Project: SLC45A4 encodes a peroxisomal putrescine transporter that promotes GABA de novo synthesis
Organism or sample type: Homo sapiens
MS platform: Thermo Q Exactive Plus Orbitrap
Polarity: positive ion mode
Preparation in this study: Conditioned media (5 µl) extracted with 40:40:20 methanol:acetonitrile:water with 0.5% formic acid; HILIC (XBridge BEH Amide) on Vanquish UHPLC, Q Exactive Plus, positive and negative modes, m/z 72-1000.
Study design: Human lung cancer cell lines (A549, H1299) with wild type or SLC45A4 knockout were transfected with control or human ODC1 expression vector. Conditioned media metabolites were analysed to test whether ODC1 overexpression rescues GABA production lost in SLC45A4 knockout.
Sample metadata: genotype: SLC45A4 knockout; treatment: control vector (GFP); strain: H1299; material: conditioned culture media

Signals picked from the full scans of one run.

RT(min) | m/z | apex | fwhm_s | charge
2.00 | 548.365 | 1.6e5 | 5 | -
2.00 | 719.467 | 1.5e5 | 5 | 2
2.00 | 157.170 | 1.4e5 | 5 | -
2.00 | 675.440 | 1.4e5 | 4 | 2
2.00 | 437.291 | 1.4e5 | 4 | 2
2.00 | 636.417 | 1.4e5 | 4 | -
2.00 | 357.236 | 1.4e5 | 5 | -
2.00 | 393.265 | 1.3e5 | 4 | 2
2.00 | 327.201 | 1.3e5 | 4 | -
2.00 | 155.118 | 1.3e5 | 5 | -
2.00 | 446.260 | 1.2e5 | 5 | -
2.00 | 296.171 | 1.2e5 | 5 | -
2.00 | 305.158 | 1.2e5 | 5 | -
2.00 | 785.505 | 1.2e5 | 4 | 2
2.00 | 328.212 | 1.1e5 | 4 | -
2.00 | 465.286 | 1.1e5 | 5 | -
2.00 | 235.118 | 1.1e5 | 5 | -
2.00 | 126.066 | 1.0e5 | 5 | -
2.00 | 368.255 | 1.0e5 | 4 | -
2.00 | 124.076 | 9.9e4 | 14 | -
2.00 | 301.285 | 9.5e4 | 4 | -
2.00 | 172.058 | 9.2e4 | 10 | -
2.00 | 780.459 | 8.9e4 | 5 | -
2.00 | 481.317 | 8.9e4 | 5 | -
2.00 | 372.260 | 8.5e4 | 4 | -
2.00 | 631.414 | 8.4e4 | 5 | 2
2.00 | 319.137 | 8.3e4 | 5 | -
2.00 | 176.071 | 7.9e4 | 4 | -
2.00 | 379.751 | 7.5e4 | 4 | -
2.00 | 503.331 | 7.0e4 | 3 | -
2.00 | 494.324 | 6.9e4 | 4 | -
2.00 | 357.088 | 6.7e4 | 3 | -
2.00 | 487.299 | 6.4e4 | 3 | -
2.00 | 146.060 | 6.4e4 | 3 | -
2.00 | 141.102 | 5.8e4 | 9 | -
2.00 | 231.207 | 5.8e4 | 2 | -
2.00 | 253.191 | 5.5e4 | 16 | -
2.00 | 211.181 | 5.3e4 | 4 | -
2.00 | 386.239 | 4.9e4 | 3 | -
2.01 | 692.407 | 2.6e5 | 5 | 1
2.01 | 472.276 | 2.6e5 | 5 | 1
2.01 | 225.030 | 1.7e5 | 6 | -
2.01 | 504.338 | 1.6e5 | 5 | -
2.01 | 402.234 | 1.6e5 | 5 | -
2.01 | 736.433 | 1.6e5 | 5 | 1
2.01 | 697.454 | 1.5e5 | 5 | 1
2.01 | 459.304 | 1.2e5 | 4 | 2
2.01 | 415.278 | 1.2e5 | 5 | 2
2.01 | 384.223 | 1.2e5 | 4 | -
2.01 | 207.144 | 1.1e5 | 4 | -
2.01 | 740.465 | 8.9e4 | 4 | -
2.01 | 167.118 | 8.5e4 | 7 | -
2.01 | 544.340 | 7.7e4 | 4 | -
2.01 | 724.470 | 7.6e4 | 4 | -
2.01 | 653.929 | 7.3e4 | 5 | -
2.01 | 340.197 | 7.2e4 | 7 | -
2.01 | 112.113 | 7.1e4 | 6 | -
2.01 | 401.764 | 6.7e4 | 2 | -
2.01 | 182.191 | 6.5e4 | 4 | -
2.01 | 282.207 | 6.4e4 | 4 | -
2.01 | 445.289 | 6.3e4 | 3 | -
2.01 | 155.154 | 6.2e4 | 6 | -
2.01 | 289.162 | 6.1e4 | 4 | -
2.01 | 347.083 | 6.1e4 | 2 | -
2.01 | 353.091 | 5.9e4 | 3 | -
2.01 | 185.129 | 5.9e4 | 7 | -
2.01 | 139.087 | 5.6e4 | 9 | -
2.01 | 768.496 | 4.7e4 | 3 | -
2.02 | 209.103 | 1.8e5 | 5 | -
2.02 | 201.976 | 1.8e5 | 14 | -
2.02 | 443.273 | 1.7e5 | 4 | 2
2.02 | 184.003 | 1.5e5 | 7 | -
2.02 | 243.003 | 9.9e4 | 13 | -
2.02 | 263.121 | 7.6e4 | 3 | -
2.02 | 203.971 | 6.9e4 | 11 | -
2.02 | 138.066 | 5.0e4 | 48 | -
2.03 | 177.112 | 6.3e4 | 11 | -
2.03 | 302.197 | 4.4e4 | 2 | -
2.03 | 107.967 | 2.1e5 | 12 | -
2.03 | 226.180 | 1.9e5 | 13 | -
2.03 | 138.055 | 5.6e4 | 10 | -
2.04 | 244.191 | 1.7e5 | 6 | -
2.04 | 325.103 | 8.7e4 | 5 | -
2.04 | 163.100 | 7.0e4 | 8 | -
2.04 | 158.118 | 4.5e4 | 4 | -
2.05 | 533.886 | 5.8e4 | 4 | -
2.05 | 158.013 | 5.1e4 | 65 | -
2.06 | 610.932 | 1.4e5 | 4 | -
2.06 | 574.912 | 1.3e5 | 4 | -
2.06 | 298.186 | 9.2e4 | 16 | -
2.06 | 593.905 | 7.4e4 | 2 | -
2.06 | 573.912 | 5.3e4 | 4 | -
2.06 | 399.178 | 4.9e4 | 57 | -
2.07 | 185.022 | 8.1e4 | 71 | -
2.07 | 166.055 | 5.3e4 | 66 | -
2.07 | 222.005 | 2.6e5 | 61 | -
2.08 | 146.081 | 5.0e4 | 22 | -
2.08 | 166.052 | 1.1e5 | 68 | -
2.08 | 146.165 | 9.1e4 | 24 | -
2.08 | 184.057 | 6.0e4 | 58 | -
2.09 | 176.140 | 1.9e5 | 61 | -
2.09 | 127.123 | 5.0e4 | 126 | -
2.09 | 206.078 | 1.4e5 | 69 | -
2.09 | 223.059 | 5.1e4 | 70 | -
2.09 | 620.886 | 4.6e4 | 2 | -
2.09 | 183.102 | 4.5e4 | 4 | -
2.10 | 200.034 | 1.4e5 | 62 | -
2.10 | 256.024 | 5.1e4 | 35 | -
2.11 | 154.005 | 5.0e4 | 25 | -
2.12 | 219.110 | 8.8e4 | 58 | -
2.13 | 248.170 | 6.1e4 | 82 | -
2.13 | 143.118 | 5.0e4 | 21 | -
2.15 | 183.062 | 5.9e4 | 65 | -
2.15 | 293.196 | 4.6e4 | 62 | -
2.15 | 253.045 | 5.7e4 | 64 | -
2.16 | 610.932 | 1.9e5 | 4 | 1
2.16 | 612.941 | 1.6e5 | 5 | 1
2.16 | 574.912 | 1.4e5 | 5 | -
2.16 | 591.938 | 1.4e5 | 4 | 1
2.16 | 550.915 | 1.3e5 | 5 | -
2.16 | 567.942 | 1.0e5 | 5 | -
2.16 | 593.905 | 1.0e5 | 3 | -
2.16 | 595.914 | 9.4e4 | 5 | 1
2.16 | 478.860 | 9.2e4 | 5 | -
2.16 | 573.912 | 9.1e4 | 3 | -
2.16 | 668.823 | 8.2e4 | 3 | -
2.16 | 512.896 | 8.2e4 | 4 | -
2.16 | 533.886 | 7.9e4 | 3 | -
2.16 | 495.869 | 7.3e4 | 5 | -
2.16 | 101.108 | 5.8e4 | 51 | -
2.16 | 586.964 | 5.8e4 | 5 | -
2.16 | 600.923 | 5.3e4 | 2 | -
2.16 | 685.849 | 4.4e4 | 4 | -
2.16 | 184.046 | 6.9e4 | 66 | -
2.16 | 657.945 | 4.6e4 | 2 | -
2.17 | 368.265 | 4.5e4 | 3 | -
2.17 | 617.887 | 5.7e4 | 4 | -
2.18 | 593.938 | 8.2e4 | 3 | -
2.18 | 281.096 | 4.9e4 | 6 | -
2.21 | 115.123 | 1.0e5 | 19 | -
2.22 | 628.383 | 2.8e5 | 13 | -
2.22 | 540.331 | 2.3e5 | 11 | 2
2.22 | 518.318 | 1.8e5 | 12 | -
2.22 | 225.072 | 9.6e4 | 70 | -
2.22 | 607.373 | 7.9e4 | 11 | -
2.22 | 496.806 | 6.9e4 | 17 | -
2.22 | 124.024 | 4.5e4 | 64 | -
2.22 | 120.056 | 4.5e4 | 25 | -
2.24 | 562.344 | 2.8e5 | 15 | -
2.24 | 651.399 | 8.4e4 | 14 | -
2.24 | 585.360 | 8.0e4 | 12 | -
2.25 | 128.954 | 4.4e4 | 12 | -
2.26 | 262.982 | 5.3e4 | 54 | -
2.27 | 562.846 | 1.6e5 | 12 | 2
2.27 | 518.820 | 1.1e5 | 9 | -
2.27 | 606.872 | 1.7e5 | 14 | -
2.27 | 496.305 | 1.4e5 | 11 | -
2.27 | 716.436 | 9.3e4 | 15 | 2
2.28 | 650.396 | 2.5e5 | 13 | 2
2.28 | 672.409 | 2.2e5 | 14 | 2
2.28 | 694.422 | 1.7e5 | 11 | 2
2.28 | 452.278 | 6.9e4 | 10 | -
2.28 | 556.886 | 4.7e4 | 4 | -
2.28 | 628.885 | 1.7e5 | 13 | 2
2.28 | 610.932 | 1.3e5 | 5 | -
2.28 | 593.938 | 7.1e4 | 4 | -
2.28 | 596.938 | 6.6e4 | 4 | -
2.28 | 685.849 | 5.4e4 | 4 | -
2.28 | 574.938 | 5.0e4 | 4 | -
2.28 | 613.943 | 5.0e4 | 3 | -
2.28 | 430.266 | 4.8e4 | 19 | -
2.29 | 167.093 | 1.8e5 | 8 | -
2.29 | 474.292 | 1.1e5 | 16 | 2
2.29 | 589.962 | 6.7e4 | 4 | -
2.29 | 512.896 | 6.2e4 | 4 | -
2.29 | 760.461 | 5.7e4 | 14 | -
2.29 | 738.449 | 7.3e4 | 16 | 2
2.30 | 210.019 | 4.9e4 | 37 | -
2.31 | 598.915 | 1.8e5 | 5 | 1
2.31 | 612.942 | 1.7e5 | 4 | -
2.31 | 586.964 | 7.2e4 | 4 | -
2.31 | 593.905 | 6.6e4 | 4 | -
2.31 | 533.887 | 6.0e4 | 4 | -
2.31 | 617.888 | 5.6e4 | 4 | -
2.31 | 205.994 | 5.4e4 | 58 | -
2.31 | 657.945 | 5.2e4 | 3 | -
2.32 | 668.823 | 6.6e4 | 4 | -
2.33 | 673.412 | 5.5e4 | 15 | -
2.34 | 134.060 | 5.2e4 | 8 | -
2.35 | 258.030 | 5.1e4 | 61 | -
2.35 | 304.285 | 4.4e4 | 12 | -
2.40 | 140.068 | 5.4e4 | 62 | -
2.41 | 284.126 | 8.2e4 | 17 | -
2.42 | 512.896 | 1.2e5 | 3 | -
2.42 | 533.886 | 8.4e4 | 3 | -
2.42 | 550.915 | 2.0e5 | 3 | -
2.42 | 610.932 | 1.8e5 | 2 | 1
2.42 | 574.913 | 1.8e5 | 3 | -
2.42 | 540.891 | 1.6e5 | 4 | -
2.42 | 591.938 | 1.6e5 | 3 | -
